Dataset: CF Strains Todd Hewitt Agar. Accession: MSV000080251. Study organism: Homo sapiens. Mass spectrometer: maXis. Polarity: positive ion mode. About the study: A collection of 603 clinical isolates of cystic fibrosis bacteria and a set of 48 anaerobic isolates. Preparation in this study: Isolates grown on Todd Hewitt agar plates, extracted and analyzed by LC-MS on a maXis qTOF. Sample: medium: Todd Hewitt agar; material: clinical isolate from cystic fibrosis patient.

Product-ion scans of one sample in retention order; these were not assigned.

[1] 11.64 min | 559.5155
559.518=100 557.497=26 519.358=16 352.804=28 253.877=17 200.951=17 135.003=16 87.019=15 82.950=17 59.923=22

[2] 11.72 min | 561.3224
561.324=100 559.516=14 559.451=16 559.376=74 543.871=12 517.337=14 515.322=13 282.283=11 125.020=11 122.112=12

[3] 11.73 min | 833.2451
504.104=27 503.109=29 431.130=24 359.032=32 356.075=31 355.073=100 299.064=37 281.050=36 239.095=40 221.085=35

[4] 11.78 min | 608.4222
608.423=100 606.393=15 605.388=14 597.128=9 588.898=9 565.488=10 543.483=8 538.388=8 406.036=10 213.113=9

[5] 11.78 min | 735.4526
735.455=100 733.069=13 416.993=18 288.194=42 274.186=13 209.118=12 186.126=15 175.136=13 163.116=12 97.002=12

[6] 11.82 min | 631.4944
628.571=18 628.392=18 588.439=19 587.438=57 586.436=57 531.377=42 530.376=100 474.312=69 418.247=25 158.963=20

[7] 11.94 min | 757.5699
757.567=100 753.460=12 646.432=12 645.444=12 523.549=12 354.900=11 226.954=12 224.068=12 221.937=11 88.865=13

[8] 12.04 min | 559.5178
559.520=100 557.472=11 515.329=13 329.169=11 298.021=15 226.019=10 216.919=11 162.052=14 135.003=13 87.050=11

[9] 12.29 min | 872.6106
872.619=100 868.526=11 812.591=11 331.245=12 296.046=14 230.146=14 226.950=17 215.157=12 117.093=12 88.050=11

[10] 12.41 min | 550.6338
550.635=100 355.010=10 298.358=10 245.038=10 216.920=11 177.072=10 176.024=10 175.955=10 172.035=10 90.979=12

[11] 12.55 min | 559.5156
559.519=100 557.459=32 359.133=22 333.206=23 324.694=20 226.950=40 216.924=48 184.893=21 175.046=22 111.114=20

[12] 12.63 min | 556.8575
355.128=61 354.847=59 316.362=52 267.027=50 226.950=77 216.923=100 144.914=58 135.017=52 117.088=49 87.046=48
